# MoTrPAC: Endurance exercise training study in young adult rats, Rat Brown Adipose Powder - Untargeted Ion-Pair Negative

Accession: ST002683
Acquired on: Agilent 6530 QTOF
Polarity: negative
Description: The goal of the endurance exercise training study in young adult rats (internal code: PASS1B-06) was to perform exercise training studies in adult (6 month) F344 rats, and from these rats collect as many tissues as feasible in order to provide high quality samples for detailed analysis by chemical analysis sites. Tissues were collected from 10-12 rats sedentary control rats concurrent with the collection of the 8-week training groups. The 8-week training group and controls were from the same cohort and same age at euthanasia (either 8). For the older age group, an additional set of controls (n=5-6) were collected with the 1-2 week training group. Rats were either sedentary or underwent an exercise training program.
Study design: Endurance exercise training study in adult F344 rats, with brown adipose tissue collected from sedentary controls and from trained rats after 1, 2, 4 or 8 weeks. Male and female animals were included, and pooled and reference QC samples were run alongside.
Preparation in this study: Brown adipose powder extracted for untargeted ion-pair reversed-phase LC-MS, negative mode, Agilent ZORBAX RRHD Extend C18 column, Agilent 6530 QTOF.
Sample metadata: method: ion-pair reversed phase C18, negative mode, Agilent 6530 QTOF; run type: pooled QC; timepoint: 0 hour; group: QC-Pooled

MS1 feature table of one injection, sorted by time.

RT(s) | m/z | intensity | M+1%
419 | 310.102 | 3.2e3 | -
419 | 110.985 | 3.0e3 | -
419 | 304.981 | 2.4e3 | -
419 | 482.113 | 2.1e3 | -
419 | 385.023 | 2.0e3 | -
419 | 446.098 | 1.8e3 | -
419 | 536.960 | 1.8e3 | -
420 | 372.960 | 3.6e3 | -
420 | 368.153 | 2.0e3 | -
420 | 378.977 | 2.0e3 | -
421 | 454.962 | 2.7e3 | -
421 | 296.973 | 2.4e3 | -
421 | 390.932 | 2.0e3 | -
421 | 460.972 | 1.9e3 | -
421 | 334.930 | 1.8e3 | -
422 | 432.980 | 3.8e3 | -
422 | 416.980 | 3.7e3 | -
422 | 276.941 | 3.7e3 | -
422 | 472.934 | 1.8e3 | -
423 | 350.107 | 1.8e3 | -
424 | 132.923 | 5.2e3 | -
424 | 96.970 | 5.2e3 | -
424 | 474.967 | 2.7e3 | -
424 | 438.989 | 2.7e3 | -
424 | 580.986 | 2.3e3 | -
424 | 556.975 | 1.9e3 | -
425 | 422.998 | 8.6e3 | 22
425 | 141.017 | 7.9e3 | -
425 | 463.011 | 4.8e3 | 21
425 | 229.012 | 4.0e3 | -
425 | 358.945 | 3.7e3 | -
425 | 400.977 | 2.7e3 | -
425 | 117.929 | 2.0e3 | -
425 | 311.015 | 2.0e3 | -
425 | 520.982 | 1.7e3 | -
426 | 505.000 | 6.3e3 | -
426 | 316.979 | 3.8e3 | -
426 | 516.954 | 3.6e3 | -
426 | 115.921 | 3.3e3 | -
426 | 440.962 | 3.1e3 | -
426 | 143.992 | 2.9e3 | -
426 | 236.971 | 2.9e3 | -
426 | 100.934 | 2.8e3 | -
426 | 522.964 | 2.6e3 | -
426 | 456.994 | 2.5e3 | -
426 | 282.958 | 2.5e3 | -
426 | 243.028 | 2.2e3 | -
426 | 219.978 | 2.0e3 | -
426 | 425.973 | 2.0e3 | 44
426 | 434.949 | 1.9e3 | -
426 | 334.977 | 1.9e3 | -
427 | 234.976 | 8.0e3 | -
427 | 340.996 | 5.9e3 | -
427 | 398.982 | 4.8e3 | -
427 | 498.983 | 4.7e3 | -
427 | 387.025 | 4.3e3 | -
427 | 480.985 | 4.0e3 | -
427 | 358.947 | 3.9e3 | -
427 | 305.023 | 3.6e3 | -
427 | 374.992 | 3.5e3 | -
427 | 714.165 | 2.8e3 | -
427 | 514.981 | 2.7e3 | -
427 | 318.974 | 2.6e3 | -
427 | 587.004 | 2.5e3 | -
427 | 347.011 | 2.3e3 | -
427 | 598.959 | 2.3e3 | -
427 | 482.980 | 1.9e3 | -
427 | 518.948 | 1.9e3 | -
427 | 176.988 | 1.8e3 | -
427 | 237.950 | 1.8e3 | -
428 | 61.989 | 7.8e3 | -
428 | 119.947 | 3.3e3 | -
428 | 1108.118 | 2.8e3 | -
428 | 99.926 | 2.5e3 | -
429 | 1086.136 | 5.6e3 | 45
429 | 856.097 | 3.5e3 | -
429 | 783.062 | 3.0e3 | -
429 | 178.018 | 2.3e3 | -
429 | 842.071 | 2.3e3 | -
429 | 796.075 | 2.1e3 | -
429 | 880.030 | 1.9e3 | -
430 | 892.120 | 7.2e3 | 30
430 | 576.030 | 7.2e3 | -
430 | 698.078 | 7.0e3 | -
430 | 319.043 | 5.8e3 | -
430 | 774.096 | 5.3e3 | 45
430 | 673.092 | 4.2e3 | -
430 | 1016.639 | 3.7e3 | -
430 | 700.074 | 3.1e3 | 40
430 | 906.136 | 3.0e3 | -
430 | 820.090 | 2.9e3 | 37
430 | 681.076 | 2.5e3 | -
430 | 952.108 | 2.0e3 | -
430 | 1026.627 | 2.0e3 | -
431 | 1012.632 | 7.1e3 | 84
431 | 763.032 | 7.1e3 | -
431 | 922.130 | 3.4e3 | 52
431 | 963.153 | 2.7e3 | 36
432 | 60.267 | 1.9e3 | -
432 | 961.591 | 1.9e3 | -
433 | 99.116 | 2.2e3 | -
433 | 60.320 | 2.1e3 | -
434 | 982.152 | 7.7e3 | 43
434 | 1013.633 | 3.3e3 | -
434 | 764.034 | 2.7e3 | -
434 | 408.012 | 2.7e3 | -
434 | 655.995 | 2.7e3 | -
434 | 943.623 | 1.9e3 | -
435 | 612.570 | 4.9e3 | 45
435 | 1006.151 | 3.9e3 | -
435 | 951.606 | 3.4e3 | -
435 | 962.597 | 3.0e3 | -
435 | 955.115 | 3.0e3 | 62
435 | 1023.622 | 3.0e3 | 84
435 | 673.594 | 2.3e3 | -
435 | 960.592 | 2.2e3 | -
435 | 699.081 | 2.1e3 | -
435 | 718.021 | 1.9e3 | -
435 | 787.115 | 1.7e3 | 72
436 | 1015.639 | 8.0e3 | 94
436 | 782.060 | 7.2e3 | -
436 | 638.024 | 6.1e3 | 22
436 | 954.614 | 5.7e3 | 33
436 | 726.042 | 3.8e3 | 48
436 | 1064.629 | 3.5e3 | 83
436 | 578.026 | 3.4e3 | 26
436 | 802.028 | 3.4e3 | -
436 | 559.028 | 2.7e3 | -
436 | 686.089 | 2.7e3 | -
436 | 793.171 | 2.4e3 | -
436 | 660.009 | 1.9e3 | -
436 | 730.087 | 1.9e3 | -
436 | 800.025 | 1.8e3 | -
437 | 603.048 | 4.3e3 | -
437 | 119.947 | 2.6e3 | -
437 | 798.028 | 1.9e3 | -
437 | 804.038 | 1.8e3 | -
437 | 826.107 | 1.7e3 | -
438 | 1108.117 | 2.4e3 | -
438 | 1105.107 | 2.0e3 | -
439 | 1023.101 | 2.1e3 | -
439 | 255.983 | 1.7e3 | -
440 | 1127.093 | 2.2e3 | -
441 | 407.023 | 6.1e3 | -
441 | 645.096 | 4.9e3 | -
441 | 219.978 | 4.0e3 | -
441 | 301.980 | 2.5e3 | -
441 | 429.008 | 2.1e3 | -
441 | 502.014 | 2.1e3 | -
441 | 667.078 | 1.8e3 | -
441 | 492.000 | 1.7e3 | -
441 | 582.074 | 1.7e3 | -
442 | 404.048 | 6.8e3 | -
442 | 426.027 | 3.8e3 | -
442 | 421.970 | 2.9e3 | -
442 | 425.972 | 2.8e3 | -
442 | 344.027 | 2.8e3 | -
442 | 420.017 | 2.8e3 | -
442 | 383.984 | 2.3e3 | -
442 | 424.002 | 1.9e3 | -
442 | 350.977 | 1.9e3 | -
442 | 343.969 | 1.7e3 | -
443 | 259.022 | 3.9e3 | -
443 | 508.031 | 2.0e3 | -
443 | 310.203 | 1.9e3 | -
443 | 540.974 | 1.8e3 | 48
444 | 234.976 | 7.9e3 | -
444 | 59.015 | 7.6e3 | -
444 | 305.023 | 4.5e3 | 22
444 | 580.987 | 3.4e3 | 34
444 | 522.965 | 2.8e3 | -
444 | 482.980 | 2.7e3 | -
444 | 392.966 | 2.6e3 | -
444 | 598.956 | 2.6e3 | -
444 | 507.976 | 2.0e3 | -
444 | 562.986 | 2.0e3 | -
444 | 476.961 | 1.7e3 | -
445 | 505.000 | 7.2e3 | 21
445 | 340.996 | 6.8e3 | -
445 | 498.984 | 5.3e3 | 21
445 | 276.941 | 5.1e3 | -
445 | 480.986 | 5.1e3 | -
445 | 143.992 | 4.1e3 | -
445 | 469.028 | 3.4e3 | -
445 | 416.984 | 2.9e3 | -
445 | 334.978 | 2.3e3 | -
445 | 576.935 | 1.8e3 | -
445 | 438.973 | 1.8e3 | -
446 | 463.012 | 6.5e3 | -
446 | 316.979 | 4.7e3 | -
446 | 587.002 | 3.4e3 | -
446 | 327.001 | 2.3e3 | -
446 | 416.979 | 2.3e3 | -
446 | 318.977 | 1.9e3 | -
446 | 564.974 | 1.8e3 | -
447 | 171.987 | 2.9e3 | -
447 | 700.115 | 1.9e3 | -
448 | 117.929 | 2.9e3 | -
448 | 169.012 | 2.4e3 | -
448 | 277.181 | 1.7e3 | -
448 | 558.961 | 1.7e3 | -
449 | 548.990 | 2.8e3 | -
449 | 244.998 | 2.5e3 | -
449 | 466.990 | 2.4e3 | -
449 | 524.977 | 2.3e3 | -
449 | 271.012 | 2.3e3 | -
449 | 502.986 | 2.0e3 | -
449 | 384.983 | 1.9e3 | -
450 | 424.999 | 4.2e3 | -
450 | 189.008 | 3.6e3 | -
450 | 342.997 | 3.1e3 | -
450 | 185.006 | 3.1e3 | -
450 | 349.013 | 3.0e3 | -
450 | 360.974 | 2.3e3 | -
450 | 540.984 | 2.1e3 | -
451 | 187.981 | 5.2e3 | -
451 | 113.023 | 3.5e3 | -
451 | 157.012 | 2.9e3 | -
451 | 600.971 | 2.8e3 | -
451 | 468.987 | 2.8e3 | -
451 | 85.027 | 2.5e3 | -
451 | 339.002 | 2.2e3 | -
451 | 590.989 | 2.0e3 | -
451 | 293.176 | 1.9e3 | -
451 | 512.974 | 1.9e3 | -
451 | 550.992 | 1.9e3 | -
452 | 480.999 | 7.3e3 | -
452 | 1024.007 | 5.5e3 | -
452 | 464.998 | 3.7e3 | -
452 | 213.002 | 2.5e3 | -
452 | 584.976 | 2.3e3 | -
452 | 496.984 | 2.2e3 | -
452 | 348.967 | 2.1e3 | -
452 | 75.010 | 2.1e3 | -
452 | 1052.948 | 1.8e3 | -
453 | 87.009 | 4.0e3 | -
453 | 437.001 | 3.1e3 | -
453 | 313.989 | 2.9e3 | -
453 | 320.093 | 2.8e3 | -
453 | 476.104 | 2.8e3 | -
453 | 442.974 | 2.6e3 | -
453 | 439.980 | 2.4e3 | -
453 | 115.997 | 1.8e3 | -
453 | 580.130 | 1.7e3 | -
454 | 311.015 | 4.5e3 | -
454 | 432.114 | 2.7e3 | -
454 | 542.972 | 2.2e3 | -
454 | 393.014 | 2.1e3 | -
454 | 342.076 | 1.9e3 | -
454 | 625.159 | 1.7e3 | -
455 | 415.001 | 2.5e3 | -
456 | 572.987 | 2.3e3 | -
457 | 236.971 | 3.9e3 | -
457 | 378.188 | 3.0e3 | -
457 | 382.012 | 2.0e3 | -
457 | 103.040 | 1.7e3 | -
458 | 374.993 | 4.2e3 | -
458 | 456.994 | 3.4e3 | -
458 | 1037.931 | 2.9e3 | 40
458 | 677.102 | 2.5e3 | -
459 | 505.001 | 7.8e3 | -
459 | 398.982 | 6.6e3 | -
459 | 580.988 | 3.1e3 | -
459 | 390.144 | 2.5e3 | -
460 | 1051.947 | 5.4e3 | -
460 | 372.171 | 4.0e3 | 34
460 | 440.966 | 3.9e3 | -
460 | 99.926 | 3.0e3 | -
460 | 400.981 | 2.6e3 | -
460 | 598.954 | 2.5e3 | -
460 | 299.160 | 2.3e3 | -
460 | 438.983 | 2.2e3 | -
460 | 472.146 | 2.0e3 | -
460 | 318.976 | 1.8e3 | -
460 | 483.960 | 1.7e3 | -
461 | 463.012 | 7.2e3 | 20
461 | 132.924 | 6.2e3 | -
461 | 480.985 | 5.8e3 | -
461 | 223.020 | 2.6e3 | -
461 | 546.987 | 2.5e3 | -
461 | 598.960 | 2.5e3 | -
461 | 434.951 | 2.3e3 | -
461 | 562.987 | 2.1e3 | -
461 | 425.033 | 2.1e3 | -
461 | 215.922 | 1.8e3 | -
461 | 465.987 | 1.8e3 | -
462 | 234.976 | 7.7e3 | -
462 | 387.026 | 6.7e3 | -
462 | 498.984 | 5.4e3 | -
462 | 587.003 | 4.1e3 | -
462 | 454.174 | 3.9e3 | 28
462 | 306.050 | 3.5e3 | -
462 | 580.984 | 3.1e3 | -
462 | 482.986 | 3.1e3 | -
462 | 522.969 | 2.9e3 | -
462 | 176.988 | 2.8e3 | -
462 | 511.017 | 2.4e3 | -
462 | 507.976 | 2.3e3 | -
462 | 536.177 | 2.3e3 | -
462 | 622.976 | 2.3e3 | -
462 | 604.970 | 2.1e3 | -
462 | 382.986 | 2.0e3 | -
462 | 628.989 | 2.0e3 | -
462 | 258.991 | 1.9e3 | -
462 | 506.003 | 1.9e3 | -
462 | 680.960 | 1.8e3 | -
462 | 669.006 | 1.7e3 | -
462 | 458.966 | 1.7e3 | -
463 | 340.996 | 7.4e3 | -
463 | 143.992 | 4.4e3 | -
463 | 296.185 | 4.4e3 | 20
463 | 100.934 | 3.7e3 | -
463 | 469.029 | 3.5e3 | 30
463 | 474.969 | 3.1e3 | -
463 | 556.970 | 3.0e3 | -
463 | 347.013 | 2.8e3 | -
463 | 540.971 | 2.3e3 | -
463 | 538.997 | 2.2e3 | -
463 | 390.001 | 2.1e3 | -
463 | 662.990 | 2.0e3 | -
464 | 303.033 | 7.2e3 | -
464 | 305.024 | 7.0e3 | -
464 | 325.015 | 6.6e3 | -
464 | 115.921 | 4.5e3 | -
464 | 219.978 | 3.8e3 | -
464 | 516.956 | 3.5e3 | -
464 | 282.958 | 2.7e3 | -
464 | 545.014 | 2.3e3 | -
464 | 407.020 | 2.2e3 | -
464 | 188.018 | 2.0e3 | -
464 | 343.032 | 1.9e3 | -
465 | 358.947 | 2.9e3 | -
465 | 445.010 | 2.8e3 | -
465 | 520.991 | 2.0e3 | -
465 | 334.979 | 1.8e3 | -
465 | 426.021 | 1.7e3 | -
465 | 527.011 | 1.7e3 | -
466 | 259.022 | 5.4e3 | -
466 | 276.942 | 3.5e3 | -
466 | 425.973 | 2.8e3 | -
466 | 383.984 | 2.5e3 | -
466 | 363.007 | 2.0e3 | -
467 | 341.021 | 4.2e3 | -
467 | 512.968 | 2.5e3 | -
467 | 301.980 | 1.8e3 | -
468 | 429.016 | 2.4e3 | -
468 | 451.002 | 2.1e3 | -
468 | 250.994 | 2.0e3 | -
468 | 285.933 | 1.9e3 | -
468 | 343.997 | 1.7e3 | -
469 | 96.970 | 5.3e3 | -
469 | 360.971 | 4.9e3 | -
469 | 168.991 | 4.4e3 | -
469 | 253.969 | 3.2e3 | -
469 | 200.955 | 2.9e3 | -
469 | 445.950 | 1.8e3 | -
469 | 194.937 | 1.7e3 | -
470 | 338.990 | 4.0e3 | -
471 | 268.916 | 1.9e3 | -
472 | 583.058 | 4.2e3 | -
472 | 536.991 | 2.0e3 | -
473 | 839.041 | 7.5e3 | 27
473 | 423.970 | 7.3e3 | -
473 | 503.000 | 4.8e3 | 19
473 | 511.037 | 4.3e3 | -
473 | 1163.081 | 3.9e3 | 38
473 | 861.027 | 3.6e3 | 40
473 | 685.009 | 3.4e3 | -
473 | 78.960 | 3.4e3 | -
473 | 509.015 | 3.0e3 | 25
473 | 946.008 | 1.8e3 | -
473 | 527.959 | 1.7e3 | -
473 | 211.002 | 1.7e3 | -
474 | 492.983 | 7.0e3 | 17
474 | 427.014 | 6.5e3 | 21
474 | 429.989 | 5.8e3 | 21
474 | 1009.048 | 4.2e3 | 41
474 | 449.058 | 4.0e3 | 20
474 | 1031.028 | 3.3e3 | 28
474 | 438.970 | 3.2e3 | 31
474 | 1100.044 | 2.7e3 | 44
474 | 1185.058 | 2.7e3 | 48
474 | 691.029 | 2.6e3 | -
474 | 599.986 | 2.6e3 | -
474 | 280.023 | 2.5e3 | -
474 | 481.016 | 2.4e3 | -
474 | 441.947 | 2.0e3 | -
474 | 508.950 | 1.9e3 | -
474 | 524.983 | 1.9e3 | -
474 | 745.033 | 1.8e3 | -
474 | 483.994 | 1.8e3 | 49
474 | 1094.024 | 1.7e3 | 61
474 | 1113.041 | 1.7e3 | -
475 | 754.024 | 8.4e3 | 23
475 | 386.024 | 6.4e3 | -
475 | 748.006 | 5.8e3 | 29
475 | 486.968 | 5.2e3 | -
475 | 767.021 | 3.3e3 | -
475 | 769.991 | 2.5e3 | -
475 | 789.005 | 2.3e3 | -
